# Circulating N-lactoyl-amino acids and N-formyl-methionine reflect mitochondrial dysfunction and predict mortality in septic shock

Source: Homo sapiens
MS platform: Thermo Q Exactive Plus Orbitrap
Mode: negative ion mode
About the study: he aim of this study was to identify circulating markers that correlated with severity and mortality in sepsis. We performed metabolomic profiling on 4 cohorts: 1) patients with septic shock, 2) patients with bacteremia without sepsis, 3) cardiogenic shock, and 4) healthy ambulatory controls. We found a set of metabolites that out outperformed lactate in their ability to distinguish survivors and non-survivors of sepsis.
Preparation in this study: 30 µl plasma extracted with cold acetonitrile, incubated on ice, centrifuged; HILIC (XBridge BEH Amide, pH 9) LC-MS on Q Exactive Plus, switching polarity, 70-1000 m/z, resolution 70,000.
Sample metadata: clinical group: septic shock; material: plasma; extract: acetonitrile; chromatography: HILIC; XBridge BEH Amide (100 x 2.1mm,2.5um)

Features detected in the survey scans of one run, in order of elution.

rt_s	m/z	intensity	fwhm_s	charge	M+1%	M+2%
136	426.056	3.7e5	27	-	-	-
136	602.347	2.5e5	13	-	-	-
136	78.818	2.2e5	13	-	-	-
136	711.341	2.0e5	12	-	-	-
136	555.350	1.8e5	19	-	-	-
136	457.171	1.6e5	13	-	-	-
136	103.004	1.6e5	13	-	-	-
136	88.543	1.3e5	34	-	-	-
136	731.316	1.3e5	30	-	-	-
137	435.163	5.7e5	39	-	-	-
137	254.623	3.6e5	19	2	46	-
137	71.014	2.9e5	6	-	-	-
137	115.003	2.5e5	6	-	-	-
137	451.138	1.5e5	39	-	-	-
137	140.986	1.4e5	12	-	-	-
137	95.014	9.1e4	29	-	-	-
137	280.236	6.0e4	14	-	-	-
138	353.210	2.1e5	21	-	-	-
138	353.067	1.5e5	19	-	-	-
138	131.074	1.2e5	9	-	-	-
138	872.493	7.5e4	12	-	-	-
138	122.024	6.9e4	26	-	-	-
138	199.018	5.9e4	7	-	-	-
140	453.086	7.7e5	16	1	32	-
140	708.396	1.1e5	6	-	-	-
140	558.235	1.0e5	9	-	-	-
140	106.044	9.1e4	25	-	-	-
140	80.372	7.7e4	9	-	-	-
140	233.155	6.3e4	11	-	-	-
141	729.311	7.8e5	35	1	42	-
141	707.355	6.4e5	6	-	-	-
141	554.346	5.1e5	26	-	-	-
141	707.379	3.8e5	6	-	-	-
141	351.144	2.4e5	30	-	-	-
141	485.240	1.8e5	9	-	-	-
141	593.246	1.5e5	12	-	-	-
141	848.494	1.0e5	21	1	47	-
141	854.446	8.7e4	9	-	-	-
141	480.311	7.7e4	10	-	-	-
141	878.445	5.1e4	5	-	-	-
142	107.050	1.1e6	16	-	-	-
142	267.124	5.4e5	31	1	23	-
142	524.278	5.4e5	25	-	-	-
142	199.109	3.1e5	12	-	-	-
142	143.046	2.8e5	5	-	-	-
142	158.061	3.9e4	6	-	-	-
143	500.278	5.4e5	25	1	29	-
143	239.079	4.0e5	14	-	-	-
143	663.223	3.4e5	15	1	39	24
143	130.066	2.4e5	23	-	-	-
143	71.014	1.5e5	12	-	-	-
143	745.307	1.5e5	14	-	-	-
143	479.297	1.1e5	10	-	-	-
143	477.174	7.2e4	5	-	-	-
143	181.054	6.3e4	7	-	-	-
143	125.047	6.3e4	12	-	-	-
143	175.113	5.4e4	25	-	-	-
143	148.077	3.5e4	6	-	-	-
144	437.143	3.9e5	12	-	-	-
144	157.062	1.1e5	13	-	-	-
144	551.236	1.0e5	11	-	-	-
144	182.093	7.5e4	19	-	-	-
144	160.040	6.7e4	13	-	-	-
144	241.075	4.4e4	7	-	-	-
144	819.595	4.1e4	7	-	-	-
146	174.056	3.8e5	21	-	-	-
146	147.947	8.0e4	16	-	-	-
146	125.900	6.0e4	5	-	-	-
146	183.027	5.8e4	13	-	-	-
146	438.137	4.5e4	5	-	-	-
147	389.137	1.1e6	22	1	18	44
147	478.294	3.4e5	20	-	-	-
147	375.143	1.7e5	12	-	-	-
147	411.120	1.3e5	8	-	-	-
147	135.056	7.4e4	10	-	-	-
147	203.104	7.2e4	11	-	-	-
147	131.066	6.9e4	6	-	-	-
147	418.161	6.2e4	7	-	-	-
147	127.001	5.9e4	8	-	-	-
147	120.057	3.7e4	8	-	-	-
147	413.118	3.5e4	6	-	-	-
148	134.895	3.6e5	8	-	-	-
148	136.892	1.0e5	7	-	-	-
148	168.041	5.1e4	7	-	-	-
148	397.124	4.4e4	5	-	-	-
148	457.146	4.1e4	6	-	-	-
149	309.055	9.4e5	13	1	15	4
149	96.970	2.6e5	5	-	-	-
149	265.065	2.1e5	11	-	-	-
149	125.900	8.2e4	6	-	-	-
149	438.147	6.5e4	6	-	-	-
149	100.986	5.4e4	5	-	-	-
149	590.261	4.4e4	12	-	-	-
150	127.040	6.1e5	19	-	-	-
150	85.066	2.9e5	13	-	-	-
150	194.046	2.8e5	7	-	-	-
150	169.123	2.5e5	23	-	-	-
150	176.984	1.9e5	10	-	-	-
150	99.007	1.7e5	8	-	-	-
150	227.067	1.1e5	7	-	-	-
